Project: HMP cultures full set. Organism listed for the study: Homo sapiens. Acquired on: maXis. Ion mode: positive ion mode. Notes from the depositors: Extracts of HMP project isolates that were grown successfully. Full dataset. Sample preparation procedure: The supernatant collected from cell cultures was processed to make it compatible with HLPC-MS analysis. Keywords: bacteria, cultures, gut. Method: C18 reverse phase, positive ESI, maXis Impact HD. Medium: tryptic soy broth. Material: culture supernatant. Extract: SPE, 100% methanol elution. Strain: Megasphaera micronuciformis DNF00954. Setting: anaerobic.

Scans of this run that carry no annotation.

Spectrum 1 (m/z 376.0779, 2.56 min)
ions <- data.frame(Mz = c(376.078, 245.034, 230.069, 229.066, 217.050, 120.034, 86.063),
  y = c(28, 18, 9, 100, 18, 39, 5))

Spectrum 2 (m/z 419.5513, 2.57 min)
ions <- data.frame(Mz = c(399.036, 366.068, 365.066, 338.085, 337.083, 252.030, 245.026, 231.020, 230.017, 217.043, 212.999, 183.073, 155.016, 133.005, 127.033, 120.031, 86.060),
  y = c(14, 6, 31, 7, 37, 9, 15, 10, 100, 25, 14, 14, 26, 8, 10, 9, 5))

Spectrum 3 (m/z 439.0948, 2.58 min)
ions <- data.frame(Mz = c(439.095, 327.064, 326.062, 325.086, 324.083, 296.101, 230.054, 229.052, 212.052, 211.050, 183.067, 116.018, 86.058),
  y = c(74, 5, 34, 10, 62, 4, 4, 35, 11, 100, 42, 18, 32))

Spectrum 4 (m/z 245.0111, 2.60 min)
ions <- data.frame(Mz = c(245.011, 217.029, 172.029, 155.003, 154.000, 152.993, 130.987, 126.018, 121.026, 120.023, 98.013),
  y = c(100, 9, 6, 3, 40, 5, 2, 2, 5, 54, 11))

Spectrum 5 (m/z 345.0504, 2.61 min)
ions <- data.frame(Mz = c(252.029, 251.026, 234.009, 230.046, 229.042, 223.045, 217.043, 206.028, 183.059, 179.048, 178.046, 165.979, 137.998, 116.013, 111.018, 110.017, 86.054),
  y = c(8, 66, 7, 4, 47, 47, 4, 4, 5, 5, 35, 9, 6, 30, 5, 100, 25))

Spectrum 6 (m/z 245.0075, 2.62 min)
ions <- data.frame(Mz = c(245.007, 218.027, 217.027, 172.027, 155.996, 153.998, 152.987, 121.029, 120.021, 103.004, 98.014, 91.010, 86.053),
  y = c(100, 3, 12, 5, 3, 41, 7, 3, 57, 4, 7, 2, 3))

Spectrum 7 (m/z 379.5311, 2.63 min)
ions <- data.frame(Mz = c(373.996, 345.024, 344.022, 342.022, 326.019, 316.019, 269.045, 268.041, 247.016, 246.017, 245.014, 229.011, 226.997, 219.046, 218.037, 217.032, 199.014, 194.034, 183.027, 171.033, 169.055, 169.019, 143.051, 141.037, 120.025, 118.031, 102.007, 84.005),
  y = c(8, 11, 75, 8, 24, 10, 9, 55, 11, 14, 83, 36, 68, 12, 16, 99, 30, 7, 15, 53, 8, 17, 67, 14, 44, 100, 55, 24))

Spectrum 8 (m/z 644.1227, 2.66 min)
ions <- data.frame(Mz = c(589.096, 588.093, 531.111, 530.108, 415.087, 376.089, 345.062, 344.060, 341.061, 302.041, 284.037, 268.070, 245.041, 244.044, 230.075, 229.074, 229.041, 227.022, 217.056, 199.036, 183.047, 171.053, 155.026, 127.041, 120.037, 116.029),
  y = c(12, 36, 20, 61, 7, 8, 8, 45, 10, 9, 4, 5, 11, 5, 11, 100, 7, 14, 17, 12, 5, 4, 24, 20, 10, 4))

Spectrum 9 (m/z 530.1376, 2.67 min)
ions <- data.frame(Mz = c(530.137, 399.082, 376.110, 302.059, 284.054, 274.073, 230.089, 229.086, 155.035, 127.048, 120.044),
  y = c(22, 6, 13, 18, 4, 6, 19, 100, 31, 28, 9))

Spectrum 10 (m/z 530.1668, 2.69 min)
ions <- data.frame(Mz = c(530.166, 376.131, 302.075, 230.101, 229.099, 155.043, 127.055, 120.051, 86.074),
  y = c(15, 8, 10, 12, 100, 22, 23, 7, 4))

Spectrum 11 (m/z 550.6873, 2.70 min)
ions <- data.frame(Mz = c(365.149, 337.159, 263.089, 252.086, 245.082, 235.100, 231.073, 230.070, 217.092, 213.046, 183.114, 155.052, 136.050, 133.035, 127.062, 120.058),
  y = c(18, 12, 9, 5, 9, 16, 12, 100, 15, 10, 11, 19, 29, 5, 6, 5))

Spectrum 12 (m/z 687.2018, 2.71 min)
ions <- data.frame(Mz = c(685.238, 684.240, 587.706, 569.200, 534.120, 441.169, 440.165, 359.101, 332.113, 331.114, 309.086, 288.063, 244.082, 230.113, 229.111, 218.051, 217.041, 212.063, 207.074, 190.061, 189.052, 185.056, 183.114, 171.044, 167.050, 157.067, 120.057, 86.080),
  y = c(40, 37, 9, 7, 9, 8, 31, 9, 6, 28, 8, 12, 5, 14, 100, 34, 23, 15, 8, 7, 9, 9, 7, 6, 13, 7, 14, 7))
